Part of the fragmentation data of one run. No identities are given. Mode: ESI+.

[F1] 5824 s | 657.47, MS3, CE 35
#Product m/z,Intensity
183.875,1020
236.162,399
474.578,4736
598.407,10000
649.896,370

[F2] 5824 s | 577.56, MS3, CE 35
#Product m/z,Intensity
200.964,2366
214.947,4148
216.005,2040
237.037,4233
238.900,7446
247.304,1797
264.419,10000
265.413,9790
267.396,4604
285.019,2217
287.228,2737
313.519,2532
320.328,6362
337.387,3650
341.270,4211
392.639,1991
396.666,2905
443.713,2118
501.360,4026
502.404,4709
503.766,6250
521.383,2600

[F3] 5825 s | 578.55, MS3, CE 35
#Product m/z,Intensity
189.084,1626
204.418,1548
209.108,2057
213.106,1744
237.377,2593
238.364,3394
241.220,2507
246.237,1685
263.381,6841
264.849,2942
265.538,6646
272.427,1304
278.380,1697
312.149,1364
314.325,1460
319.497,1534
320.303,2472
321.455,10000
368.229,2013
391.605,1604
502.515,2354
503.720,3147

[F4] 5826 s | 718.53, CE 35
#Product m/z,Intensity
575.546,880
576.670,3435
577.553,10000

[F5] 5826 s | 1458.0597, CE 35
#Product m/z,Intensity
396.031,2651
944.872,10000

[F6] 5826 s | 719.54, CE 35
#Product m/z,Intensity
418.018,112
528.630,139
575.501,710
576.712,2766
577.569,10000
578.496,8970

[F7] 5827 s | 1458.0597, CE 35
#Product m/z,Intensity
523.040,109
575.526,3730
601.615,6621
715.725,527
716.404,5972
742.318,10000
1316.552,110

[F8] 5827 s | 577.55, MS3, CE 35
#Product m/z,Intensity
205.108,1462
237.018,2266
239.222,6587
240.112,2319
240.827,1274
246.339,4006
249.304,2421
258.211,1389
263.213,9053
264.405,10000
265.312,4077
266.450,1378
277.375,2615
295.869,3213
313.386,1979
319.265,5815
320.397,8315
335.503,1197
341.355,1494
410.400,1544
502.659,6729
503.583,3105

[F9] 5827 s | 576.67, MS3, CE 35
#Product m/z,Intensity
173.089,854
203.225,1161
207.234,719
217.218,651
219.255,682
220.798,901
237.388,1273
239.012,2810
240.149,2612
245.726,2338
263.387,8296
264.328,10000
265.247,1096
301.278,794
302.271,1130
313.431,1538
319.223,3303
320.370,4839
368.559,1266
484.657,989
502.391,5522
520.602,1206

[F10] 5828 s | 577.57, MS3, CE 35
#Product m/z,Intensity
176.391,4973
189.169,7310
190.013,3879
237.037,4983
240.137,1490
245.064,5610
246.263,6089
247.462,2544
249.211,7480
264.538,4216
265.312,1816
302.312,5059
313.341,3159
314.535,3103
321.091,2554
346.961,6611
391.300,10000
502.568,5098

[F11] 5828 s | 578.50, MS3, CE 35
#Product m/z,Intensity
163.200,1775
191.253,2025
196.149,4548
215.143,5317
219.142,6406
222.322,1647
231.891,3828
239.292,5962
264.049,7476
264.665,2842
265.492,2003
266.997,3572
313.096,3826
320.531,877
321.432,4744
348.630,10000
503.462,4492

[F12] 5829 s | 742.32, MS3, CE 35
#Product m/z,Intensity
547.372,366
601.095,1547
601.701,10000

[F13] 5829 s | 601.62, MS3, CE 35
#Product m/z,Intensity
185.120,4443
189.333,2593
191.434,4790
245.089,2130
246.913,2729
263.277,4880
265.205,10000
319.348,2856
339.285,3618
527.439,5039

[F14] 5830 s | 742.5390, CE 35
#Product m/z,Intensity
601.569,7905
602.629,10000

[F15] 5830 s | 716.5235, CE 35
#Product m/z,Intensity
575.759,1709
576.569,10000
577.608,1594

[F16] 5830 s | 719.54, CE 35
#Product m/z,Intensity
352.988,153
575.515,708
576.718,2715
577.574,10000
578.622,5010
587.393,116
675.957,119

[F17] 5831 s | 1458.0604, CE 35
#Product m/z,Intensity
676.697,10000
879.028,5684
1213.640,5254

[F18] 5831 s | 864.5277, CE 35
#Product m/z,Intensity
253.302,156
313.068,176
353.271,172
355.130,175
373.114,410
397.250,215
417.492,153
463.462,184
477.356,475
507.401,186
520.899,447
567.258,425
609.318,175
611.205,226
639.379,776
652.995,425
655.603,156
699.344,359
743.416,5103
803.329,538
846.788,1255
847.427,10000

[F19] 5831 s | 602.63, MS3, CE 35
#Product m/z,Intensity
177.253,2097
203.245,1003
236.406,1454
245.231,623
247.309,4097
248.633,588
263.214,2949
264.311,1389
265.268,10000
266.385,2937
319.403,3599
320.377,5156
321.319,2498
322.195,1779
335.334,839
339.808,1726
388.625,745
430.481,1384
490.649,1006
510.645,3367
527.339,1807
528.616,2888

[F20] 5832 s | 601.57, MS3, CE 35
#Product m/z,Intensity
175.214,1194
189.114,2371
191.492,1190
203.396,941
230.227,1357
233.466,744
244.767,941
245.402,4065
247.215,5420
249.270,697
255.553,956
263.186,6782
265.277,10000
283.227,1107
301.236,3943
319.386,8926
321.274,4197
323.671,1580
509.608,1754
527.689,3950
541.195,900
545.245,687

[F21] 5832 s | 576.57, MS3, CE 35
#Product m/z,Intensity
175.048,795
195.168,647
221.300,1252
222.319,1803
227.267,978
238.530,1295
239.400,1853
240.280,2021
244.932,1951
246.226,3330
249.186,1403
250.264,850
263.278,10000
264.262,7407
277.412,898
298.316,1549
302.340,829
313.386,1477
319.382,2744
320.356,2590
502.318,2947
519.625,1486

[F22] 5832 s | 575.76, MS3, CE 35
#Product m/z,Intensity
179.154,2893
201.095,7676
240.403,5029
319.074,10000
350.510,6445
502.961,3804

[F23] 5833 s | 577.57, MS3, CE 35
#Product m/z,Intensity
172.010,2272
175.158,3169
190.123,1451
240.136,5215
246.361,2810
263.199,3838
264.522,1577
265.431,5859
267.215,4001
290.078,3259
293.588,1902
301.234,3799
302.506,2886
313.210,4602
319.476,3499
320.430,10000
322.321,2688
327.275,3059
349.363,4875
360.502,2322
503.650,9150

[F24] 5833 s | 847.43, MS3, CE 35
#Product m/z,Intensity
312.965,259
426.348,370
477.323,1045
489.472,415
523.057,206
593.014,1283
743.385,10000

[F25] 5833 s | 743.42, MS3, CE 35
#Product m/z,Intensity
223.397,1043
225.063,1213
239.091,1938
267.147,1254
271.142,958
295.450,5049
297.339,1010
311.473,1366
312.720,707
329.311,2905
356.576,2430
373.358,6284
417.473,462
429.574,908
444.898,1060
479.070,703
507.020,653
548.953,601
551.225,2467
611.399,1643
639.253,10000
699.539,1144

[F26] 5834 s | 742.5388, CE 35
#Product m/z,Intensity
601.506,10000

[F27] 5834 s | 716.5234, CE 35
#Product m/z,Intensity
575.495,10000

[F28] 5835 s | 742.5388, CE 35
#Product m/z,Intensity
601.544,10000
602.557,4878

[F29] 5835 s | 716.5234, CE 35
#Product m/z,Intensity
575.506,10000
576.561,422

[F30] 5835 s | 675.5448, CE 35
#Product m/z,Intensity
317.003,167
340.138,139
359.672,143
411.670,145
492.566,116
505.496,106
528.521,256
534.758,175
543.324,145
559.581,184
598.304,269
656.257,676
657.548,10000
658.506,183

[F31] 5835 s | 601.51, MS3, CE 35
#Product m/z,Intensity
175.015,473
179.123,638
191.228,1063
203.085,468
205.332,632
231.084,864
245.132,627
247.279,1735
259.144,447
263.206,5132
265.212,10000
275.180,559
301.301,1843
311.342,681
319.384,7544
321.308,1198
323.458,1014
337.282,941
339.531,862
509.668,1442
527.556,3496
545.470,1088

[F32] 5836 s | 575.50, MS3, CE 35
#Product m/z,Intensity
163.063,617
175.072,2668
189.054,1453
191.388,1165
198.929,1458
201.070,694
221.199,654
239.030,5415
245.164,2502
247.129,953
249.417,554
263.337,8394
265.194,1464
297.506,641
313.448,2322
319.352,10000
320.504,888
337.500,654
361.355,570
375.564,580
483.622,1648
501.605,3911

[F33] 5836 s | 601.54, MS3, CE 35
#Product m/z,Intensity
175.332,695
185.175,402
189.140,715
199.104,503
205.340,693
209.187,424
235.118,805
242.999,540
245.271,1464
247.201,3611
249.430,726
263.198,6040
265.375,10000
301.146,793
319.398,5601
321.373,1545
339.386,540
387.971,659
413.404,649
509.722,1183
527.524,3000
545.484,674

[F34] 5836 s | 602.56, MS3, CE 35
#Product m/z,Intensity
175.181,710
187.255,850
189.182,1011
191.270,624
201.163,986
203.124,693
235.248,692
245.274,1461
247.163,649
263.214,4333
265.190,10000
266.336,1230
301.283,1348
319.266,3264
320.430,1219
321.332,1049
337.274,1222
387.349,695
491.394,705
509.572,2290
527.577,3899
545.429,1160

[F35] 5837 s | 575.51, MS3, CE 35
#Product m/z,Intensity
171.235,1245
175.189,1301
186.953,894
189.099,3831
191.159,792
207.162,872
215.156,947
221.005,2062
235.298,1469
237.151,837
239.081,8506
243.349,883
245.226,4348
249.224,1558
263.264,10000
277.267,881
295.565,703
313.334,1566
317.279,812
319.430,8257
501.461,6064
519.383,1062

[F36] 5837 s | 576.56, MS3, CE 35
#Product m/z,Intensity
163.008,781
175.193,1517
178.357,1011
184.852,734
199.076,811
213.107,742
221.016,785
223.033,659
235.235,975
239.127,6899
245.315,3215
249.298,1088
263.208,8291
264.312,889
265.277,724
273.353,704
319.272,10000
329.704,776
362.595,632
501.520,5029
502.487,659
519.605,2600

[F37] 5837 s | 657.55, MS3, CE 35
#Product m/z,Intensity
184.125,1622
392.104,614
458.934,280
474.452,2954
598.377,10000

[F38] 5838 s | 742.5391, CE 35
#Product m/z,Intensity
601.555,10000

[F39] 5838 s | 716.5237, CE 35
#Product m/z,Intensity
575.531,10000

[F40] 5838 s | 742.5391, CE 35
#Product m/z,Intensity
601.713,7329
602.665,10000

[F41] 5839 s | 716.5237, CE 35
#Product m/z,Intensity
575.521,10000
576.598,669

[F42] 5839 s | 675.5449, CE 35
#Product m/z,Intensity
292.728,114
349.146,154
509.466,141
552.331,323
587.593,114
598.265,1306
657.528,10000

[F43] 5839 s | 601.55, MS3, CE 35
#Product m/z,Intensity
172.787,929
175.115,715
177.034,842
185.328,446
189.259,868
212.976,475
215.553,426
220.967,462
245.199,2893
247.258,1501
251.206,533
261.335,511
263.311,6709
265.283,10000
301.535,1489
319.461,4546
321.282,692
339.309,1024
409.836,413
509.684,1320
527.563,5132
545.596,632

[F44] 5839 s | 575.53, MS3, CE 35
#Product m/z,Intensity
170.991,592
174.991,458
177.004,519
189.119,534
199.007,563
201.250,501
203.207,523
213.212,720
221.083,1123
227.386,1278
231.323,522
235.181,1027
238.979,5547
245.172,2810
263.292,10000
277.236,1262
297.094,830
301.269,822
313.224,1730
319.308,6426
483.632,550
501.545,2739

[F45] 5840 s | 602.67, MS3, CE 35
#Product m/z,Intensity
175.085,1627
190.193,927
191.157,1202
236.281,1324
247.132,4121
248.356,1807
249.245,1168
250.198,1893
263.237,4421
264.272,2150
265.370,10000
266.280,4092
283.408,6450
320.293,3340
388.634,1065
394.621,1287
398.546,1284
403.061,2197
441.477,1267
510.655,1101
527.714,4719
528.618,3911

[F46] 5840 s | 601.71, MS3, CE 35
#Product m/z,Intensity
189.125,1714
191.308,2236
199.283,629
206.889,663
213.294,1257
217.048,1357
223.278,710
235.561,1387
245.088,2238
247.308,3083
249.287,952
251.344,1023
255.187,1300
263.338,3372
265.253,10000
283.057,1349
285.194,1206
319.309,5977
337.396,1307
339.174,1205
491.761,1382
527.513,4072

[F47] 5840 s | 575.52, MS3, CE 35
#Product m/z,Intensity
161.311,646
175.099,1642
189.109,1190
199.125,472
203.161,661
213.104,458
220.991,1815
235.263,651
237.367,1039
239.111,6260
245.144,2493
249.204,498
263.333,10000
277.475,552
297.377,622
301.262,676
313.236,618
319.378,7896
428.908,435
501.560,5718
519.571,943
557.838,744

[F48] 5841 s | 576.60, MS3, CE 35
#Product m/z,Intensity
163.110,707
175.291,1145
178.150,1802
191.285,1174
206.974,706
221.086,1097
239.103,7769
240.223,1790
245.396,898
248.959,950
263.188,9727
274.062,976
298.550,2208
316.984,1180
319.435,10000
320.400,2228
336.694,729
369.496,788
447.539,706
501.467,2668
520.570,710
543.803,819

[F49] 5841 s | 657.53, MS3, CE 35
#Product m/z,Intensity
293.788,887
337.305,1373
474.483,5986
598.479,10000
599.329,977
625.579,433
629.660,571

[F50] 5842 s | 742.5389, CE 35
#Product m/z,Intensity
601.504,10000

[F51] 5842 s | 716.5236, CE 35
#Product m/z,Intensity
575.514,10000

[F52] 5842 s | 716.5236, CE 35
#Product m/z,Intensity
575.532,10000
576.519,629

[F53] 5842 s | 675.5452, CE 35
#Product m/z,Intensity
366.351,115
448.318,211
534.694,519
587.734,148
598.563,685
613.609,169
655.306,200
657.458,10000
658.293,114

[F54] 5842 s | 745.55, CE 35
#Product m/z,Intensity
320.308,134
601.159,206
601.898,139
602.521,1027
603.656,3660
604.654,10000
645.992,195
728.326,572

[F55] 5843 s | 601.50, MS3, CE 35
#Product m/z,Intensity
175.010,467
177.040,473
189.265,836
204.826,648
221.273,638
237.029,498
243.227,593
245.109,1632
247.256,2311
263.343,5259
265.200,10000
277.292,806
283.420,538
317.506,453
319.356,6865
321.204,1212
335.414,552
339.243,1519
509.478,1246
527.564,3433
545.650,746
565.840,621

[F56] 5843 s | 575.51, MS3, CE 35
#Product m/z,Intensity
165.020,505
175.250,1831
201.044,867
221.094,1226
235.155,486
237.261,1098
238.534,1210
239.160,9897
245.165,3555
259.275,582
263.217,8745
265.239,487
297.556,519
301.253,512
313.407,1486
319.218,10000
321.437,837
335.343,1599
373.399,793
459.683,542
501.596,4885
519.344,1042

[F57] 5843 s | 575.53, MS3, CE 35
#Product m/z,Intensity
175.084,1342
176.971,758
189.299,1971
191.097,801
203.207,1033
221.143,1520
231.302,902
234.979,803
239.010,10000
245.401,1644
249.142,2224
263.293,9956
283.174,699
291.389,825
295.105,725
297.126,955
301.246,815
313.439,787
319.331,8618
337.024,784
483.667,1172
501.586,5415

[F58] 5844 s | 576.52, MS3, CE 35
#Product m/z,Intensity
175.125,2162
189.133,620
191.163,715
199.148,1659
207.167,658
221.324,560
235.290,958
237.137,557
239.136,6987
245.285,1526
263.256,10000
273.300,1051
275.429,750
297.400,1385
301.443,1495
319.325,7793
337.338,682
399.228,662
465.454,555
483.474,1063
501.471,2722
519.377,1787

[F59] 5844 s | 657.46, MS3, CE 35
#Product m/z,Intensity
235.933,933
264.623,3384
375.980,1313
380.720,675
392.019,1367
474.485,6753
598.365,10000
599.016,1985

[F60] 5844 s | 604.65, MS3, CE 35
#Product m/z,Intensity
247.562,7686
265.335,10000
266.274,2749
318.389,5884
323.445,7339
337.412,3301
339.360,3940

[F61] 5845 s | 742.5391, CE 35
#Product m/z,Intensity
601.559,904
602.747,2864
603.564,10000

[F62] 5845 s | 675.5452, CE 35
#Product m/z,Intensity
447.272,117
499.394,238
587.551,111
598.430,580
599.914,119
601.143,125
631.569,113
657.497,10000
658.544,977

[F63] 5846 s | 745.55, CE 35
#Product m/z,Intensity
358.135,115
602.464,1611
603.652,3303
604.670,10000
699.415,110
727.686,132

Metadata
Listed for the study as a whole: food metagenome, blank sample
MS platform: LTQ-FT (Thermo Fisher Scientific)
Run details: organism: food metagenome; food: Cheeses (processed)
Dataset: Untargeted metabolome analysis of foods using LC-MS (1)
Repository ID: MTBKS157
